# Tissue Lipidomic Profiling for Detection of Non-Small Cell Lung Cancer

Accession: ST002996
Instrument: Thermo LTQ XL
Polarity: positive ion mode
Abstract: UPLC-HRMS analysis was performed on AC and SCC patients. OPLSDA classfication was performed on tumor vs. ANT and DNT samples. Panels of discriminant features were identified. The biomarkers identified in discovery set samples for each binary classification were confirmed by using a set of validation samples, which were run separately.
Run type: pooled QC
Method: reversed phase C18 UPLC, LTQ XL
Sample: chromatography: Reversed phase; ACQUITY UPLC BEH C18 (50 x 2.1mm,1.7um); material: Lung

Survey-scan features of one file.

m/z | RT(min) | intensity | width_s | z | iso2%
105.042 | 16.26 | 1.6e4 | 20 | - | -
83.046 | 16.26 | 7.5e3 | 21 | - | -
64.016 | 16.26 | 5.6e3 | 10 | - | -
236.114 | 16.26 | 5.0e3 | 5 | - | -
60.044 | 16.26 | 4.8e3 | 5 | - | -
524.541 | 16.26 | 3.8e3 | 29 | - | -
318.942 | 16.26 | 3.5e3 | 5 | - | -
197.124 | 16.27 | 2.6e4 | 6 | - | -
221.060 | 16.27 | 9.0e3 | 14 | - | -
231.115 | 16.27 | 6.0e3 | 17 | - | -
970.790 | 16.29 | 6.8e3 | 7 | - | -
530.345 | 16.29 | 6.5e3 | 16 | - | -
385.354 | 16.30 | 1.7e4 | 17 | - | -
694.610 | 16.30 | 5.3e3 | 5 | - | -
197.118 | 16.32 | 2.1e4 | 6 | - | -
61.039 | 16.32 | 1.0e4 | 17 | - | -
922.771 | 16.34 | 1.3e4 | 8 | - | -
794.720 | 16.34 | 1.3e4 | 6 | - | -
144.101 | 16.34 | 7.8e3 | 23 | - | -
299.276 | 16.34 | 4.4e3 | 6 | - | -
130.086 | 16.34 | 3.7e3 | 14 | - | -
949.800 | 16.35 | 1.1e4 | 4 | - | -
250.958 | 16.35 | 6.8e3 | 19 | - | -
84.083 | 16.35 | 5.3e3 | 7 | - | -
766.689 | 16.37 | 3.6e4 | 9 | 1 | -
198.980 | 16.37 | 1.9e4 | 4 | - | -
429.409 | 16.37 | 1.7e4 | 19 | - | -
740.672 | 16.37 | 1.7e4 | 6 | - | -
996.798 | 16.37 | 1.3e4 | 11 | 1 | -
197.041 | 16.37 | 7.2e3 | 20 | - | -
315.643 | 16.37 | 5.8e3 | 11 | - | -
338.329 | 16.37 | 5.0e3 | 9 | - | -
60.410 | 16.37 | 3.7e3 | 6 | - | -
792.705 | 16.38 | 9.4e4 | 6 | 1 | -
970.781 | 16.38 | 1.8e4 | 7 | 1 | -
177.035 | 16.38 | 1.3e4 | 30 | - | -
1202.330 | 16.38 | 9.9e3 | 6 | - | -
228.195 | 16.38 | 6.2e3 | 8 | - | -
437.343 | 16.38 | 5.1e3 | 11 | - | -
282.947 | 16.38 | 5.0e3 | 6 | - | -
134.986 | 16.38 | 4.7e3 | 10 | - | -
944.767 | 16.40 | 2.9e4 | 6 | - | -
1203.332 | 16.40 | 1.7e4 | 5 | 1 | 68
1229.757 | 16.40 | 9.3e3 | 13 | - | -
125.107 | 16.40 | 8.8e3 | 21 | - | -
64.014 | 16.40 | 7.0e3 | 25 | - | -
524.752 | 16.40 | 5.1e3 | 5 | - | -
103.107 | 16.40 | 4.0e3 | 17 | - | -
198.983 | 16.41 | 2.2e4 | 13 | - | -
875.708 | 16.41 | 8.3e3 | 13 | - | -
241.666 | 16.41 | 6.9e3 | 15 | - | -
873.772 | 16.43 | 1.6e4 | 10 | - | -
54.012 | 16.43 | 4.8e3 | 5 | - | -
54.013 | 16.43 | 4.4e3 | 8 | - | -
99.754 | 16.44 | 1.7e4 | 6 | - | -
388.252 | 16.44 | 1.3e4 | 8 | - | -
618.665 | 16.44 | 1.1e4 | 10 | - | -
1142.371 | 16.44 | 7.3e3 | 13 | - | -
53.518 | 16.44 | 5.6e3 | 17 | - | -
283.853 | 16.44 | 5.3e3 | 26 | - | -
53.513 | 16.44 | 5.1e3 | 19 | - | -
924.798 | 16.46 | 8.0e4 | 8 | 1 | -
99.643 | 16.46 | 6.7e4 | 6 | - | -
429.630 | 16.46 | 1.5e4 | 13 | - | -
901.721 | 16.46 | 9.8e3 | 14 | 1 | -
60.417 | 16.46 | 7.1e3 | 14 | - | -
338.333 | 16.46 | 6.5e3 | 13 | - | -
339.344 | 16.46 | 6.4e3 | 5 | - | -
537.533 | 16.46 | 6.1e3 | 11 | - | -
442.711 | 16.46 | 5.3e3 | 6 | - | -
152.070 | 16.46 | 4.2e3 | 11 | - | -
88.111 | 16.47 | 4.4e4 | 4 | - | -
96.752 | 16.47 | 1.6e4 | 5 | - | -
315.647 | 16.47 | 7.6e3 | 10 | - | -
119.106 | 16.47 | 7.1e3 | 15 | - | -
190.947 | 16.47 | 6.5e3 | 12 | - | -
283.562 | 16.47 | 5.6e3 | 13 | - | -
972.798 | 16.49 | 2.7e4 | 14 | 1 | -
121.129 | 16.49 | 7.8e3 | 15 | - | -
69.641 | 16.49 | 7.0e3 | 14 | - | -
876.712 | 16.49 | 4.9e3 | 9 | - | -
54.017 | 16.49 | 4.8e3 | 24 | - | -
1467.002 | 16.50 | 2.6e4 | 14 | 1 | -
688.600 | 16.50 | 1.3e4 | 6 | - | -
966.663 | 16.50 | 1.2e4 | 11 | - | -
188.127 | 16.50 | 8.3e3 | 22 | - | -
946.783 | 16.51 | 1.1e5 | 8 | 1 | -
530.346 | 16.51 | 9.4e3 | 11 | - | -
105.041 | 16.53 | 1.2e4 | 12 | - | -
90.976 | 16.53 | 1.1e4 | 24 | - | -
297.261 | 16.53 | 7.6e3 | 28 | - | -
406.328 | 16.53 | 6.8e3 | 6 | - | -
832.735 | 16.54 | 1.9e4 | 11 | - | -
780.704 | 16.54 | 1.6e4 | 10 | 1 | -
806.721 | 16.54 | 1.5e4 | 11 | - | -
121.127 | 16.54 | 8.6e3 | 12 | - | -
79.020 | 16.54 | 8.5e3 | 9 | - | -
70.790 | 16.54 | 7.3e3 | 17 | - | -
102.124 | 16.54 | 5.6e3 | 8 | - | -
54.018 | 16.54 | 4.7e3 | 23 | - | -
